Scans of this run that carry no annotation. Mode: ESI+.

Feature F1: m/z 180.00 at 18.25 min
77.0396 ... 100
162.1368 ... 73
120.0964 ... 62
82.0746 ... 52
134.1037 ... 49
78.0417 ... 44
81.0665 ... 38
163.1413 ... 36
108.0563 ... 30
67.0538 ... 23
96.0889 ... 21
93.0674 ... 14
73.0269 ... 12

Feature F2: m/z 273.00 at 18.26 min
149.1275 ... 100
193.1620 ... 96
255.2017 ... 69
231.8515 ... 39
213.9093 ... 38
199.0285 ... 36
117.0661 ... 28
133.0995 ... 20
131.0022 ... 20
109.0976 ... 18
95.0875 ... 17
213.1606 ... 13
164.8758 ... 11

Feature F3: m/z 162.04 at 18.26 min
73.0281 ... 100
116.0723 ... 40
57.9324 ... 11
92.0560 ... 10
105.0670 ... 8
120.0889 ... 7
144.0603 ... 7
58.9424 ... 5
98.9608 ... 5
70.0661 ... 4
146.1001 ... 4
127.9737 ... 3
99.9680 ... 3
79.0557 ... 3

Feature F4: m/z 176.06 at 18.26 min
146.0937 ... 100
145.0868 ... 70
134.9374 ... 58
131.0717 ... 57
92.9043 ... 24
57.9351 ... 13

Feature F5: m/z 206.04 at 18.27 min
56.9632 ... 100
130.9986 ... 93
57.0697 ... 35
82.9828 ... 27
97.9586 ... 26
95.0821 ... 26
146.9711 ... 24
131.0034 ... 23
73.0297 ... 17
69.9613 ... 17
67.0535 ... 16
98.9790 ... 7

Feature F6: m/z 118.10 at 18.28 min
58.0657 ... 100
59.0733 ... 41
76.9320 ... 35
72.9392 ... 16
59.9289 ... 14
61.9266 ... 11
55.9326 ... 6
56.0496 ... 5
71.9284 ... 2
63.9290 ... 2

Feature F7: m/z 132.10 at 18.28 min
62.9282 ... 100
103.9569 ... 37
90.9049 ... 26
61.9280 ... 9
72.9363 ... 6
102.9537 ... 6
89.9348 ... 5
55.9341 ... 4
90.9315 ... 4
86.0960 ... 3

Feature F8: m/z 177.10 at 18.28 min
135.9264 ... 100
94.8979 ... 91
149.0213 ... 28
59.9291 ... 22
100.9530 ... 22
148.9708 ... 19
177.0982 ... 18
57.9342 ... 15
65.0386 ... 9
121.0295 ... 7
128.9593 ... 5
93.0727 ... 4
91.0520 ... 4
55.9326 ... 4
146.9591 ... 3
117.9528 ... 2

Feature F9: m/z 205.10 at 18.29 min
149.0230 ... 100
123.0791 ... 98
118.0563 ... 59
114.9846 ... 59
132.0788 ... 47
121.0290 ... 45
118.0678 ... 45
117.9635 ... 44
187.1170 ... 37
95.0818 ... 13
91.0486 ... 13

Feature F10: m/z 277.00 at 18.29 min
161.1311 ... 100
125.0603 ... 88
183.0450 ... 80
79.0562 ... 70
227.0392 ... 59
152.0634 ... 49
55.0549 ... 44
81.0752 ... 35
51.9388 ... 28
127.8644 ... 22

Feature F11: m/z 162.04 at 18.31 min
73.0278 ... 100
116.0694 ... 40
70.0692 ... 16
146.0941 ... 13
57.9338 ... 11
98.9661 ... 7
131.0685 ... 6
133.0678 ... 4
132.0748 ... 4
70.0635 ... 4
72.0433 ... 3
57.9386 ... 3
143.9595 ... 2

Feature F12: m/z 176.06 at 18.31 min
93.9023 ... 100
134.9305 ... 45
145.0939 ... 37
142.0773 ... 28
160.1151 ... 20
57.9330 ... 18
130.0484 ... 18
93.9071 ... 15
91.0547 ... 15
146.0928 ... 9
77.0337 ... 7

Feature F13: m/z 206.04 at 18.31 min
134.0948 ... 100
57.0705 ... 87
82.9785 ... 79
72.9393 ... 74
131.0063 ... 66
54.9386 ... 64
112.9878 ... 61
164.9059 ... 37
54.9815 ... 21
51.9383 ... 21

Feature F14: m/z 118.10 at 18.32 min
58.0644 ... 100
59.0727 ... 29
59.9299 ... 20
76.9336 ... 14
61.9288 ... 14
72.9380 ... 12
57.9348 ... 5
71.9281 ... 4
56.0511 ... 3
98.9586 ... 2

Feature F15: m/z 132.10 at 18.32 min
62.9286 ... 100
90.9039 ... 29
103.9555 ... 26
61.9265 ... 11
102.9540 ... 8
71.9373 ... 7
73.9391 ... 5
55.9307 ... 3
63.9256 ... 2

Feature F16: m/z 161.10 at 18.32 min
133.0629 ... 100
57.9315 ... 90
114.9513 ... 77
131.0839 ... 66
146.0877 ... 52
77.0396 ... 51
73.9330 ... 50
79.0509 ... 39
59.0503 ... 33
119.0876 ... 32
105.0656 ... 30
91.0561 ... 28
104.0487 ... 15
91.0493 ... 14

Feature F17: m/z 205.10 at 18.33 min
117.0670 ... 100
149.0223 ... 94
123.0793 ... 85
117.9512 ... 50
67.0539 ... 38
115.9652 ... 17
65.0381 ... 12

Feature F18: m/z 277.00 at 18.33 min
235.1653 ... 100
135.9227 ... 34
57.0719 ... 27
95.0825 ... 14
173.1433 ... 10

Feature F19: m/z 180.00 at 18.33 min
108.0760 ... 100
108.0848 ... 100

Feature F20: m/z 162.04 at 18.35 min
73.0277 ... 100
116.0713 ... 73
126.9678 ... 18
146.0889 ... 17
70.0646 ... 12
72.0472 ... 6
147.0979 ... 5
131.0740 ... 4
57.9318 ... 4
98.9585 ... 3
58.9423 ... 2

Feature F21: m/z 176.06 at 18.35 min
133.9345 ... 100
158.0430 ... 54
73.0272 ... 28
146.0969 ... 26
57.9345 ... 16
145.0878 ... 13
93.9003 ... 10

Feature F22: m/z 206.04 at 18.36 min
131.0021 ... 100
72.9343 ... 25

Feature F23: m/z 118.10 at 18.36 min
58.0641 ... 100
76.9298 ... 28
59.0720 ... 21
59.9294 ... 20
72.9356 ... 10
61.9262 ... 8
98.9627 ... 6
55.9349 ... 5
57.9348 ... 5

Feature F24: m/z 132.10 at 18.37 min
62.9281 ... 100
103.9564 ... 26
90.9024 ... 22
61.9266 ... 8
113.9583 ... 7
102.9509 ... 7
55.9355 ... 5
72.9310 ... 4
63.9283 ... 3
61.9324 ... 2

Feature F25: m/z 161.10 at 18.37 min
105.0671 ... 100
57.9347 ... 87
65.0362 ... 79
105.0799 ... 67
145.0686 ... 59
133.0611 ... 56
77.0372 ... 43
91.0546 ... 31
146.0838 ... 29
74.9363 ... 28
119.0882 ... 18
101.9656 ... 16

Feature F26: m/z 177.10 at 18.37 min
94.8997 ... 100
135.9272 ... 78
149.0218 ... 39
59.9295 ... 21
57.9369 ... 17
65.0351 ... 12
100.9571 ... 11
121.1015 ... 11
77.0391 ... 11
51.0206 ... 11
87.9419 ... 9
79.0537 ... 7
93.0303 ... 5
159.0708 ... 3

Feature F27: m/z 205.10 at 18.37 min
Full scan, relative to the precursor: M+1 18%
79.0549 ... 100
67.0559 ... 69
149.0207 ... 69
123.0783 ... 62
173.0919 ... 49
56.9625 ... 42
105.0712 ... 38
65.0362 ... 30

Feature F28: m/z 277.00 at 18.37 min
183.0350 ... 100
179.1083 ... 88
119.0513 ... 54
91.0566 ... 47
145.9468 ... 40
57.0694 ... 37
111.0009 ... 35
94.9021 ... 32

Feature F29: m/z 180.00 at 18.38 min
162.1359 ... 100
106.0370 ... 81
108.0807 ... 61
59.9310 ... 30

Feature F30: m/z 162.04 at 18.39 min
73.0283 ... 100
116.0696 ... 69
146.0986 ... 38
134.0725 ... 19
70.0618 ... 14
99.9706 ... 14
115.9606 ... 12
133.0611 ... 8
58.9424 ... 7
98.9592 ... 5
76.9555 ... 5
145.0903 ... 4
144.0609 ... 2

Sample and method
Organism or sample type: Mus musculus
Mass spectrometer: ABI Sciex 5600 TripleTOF
Run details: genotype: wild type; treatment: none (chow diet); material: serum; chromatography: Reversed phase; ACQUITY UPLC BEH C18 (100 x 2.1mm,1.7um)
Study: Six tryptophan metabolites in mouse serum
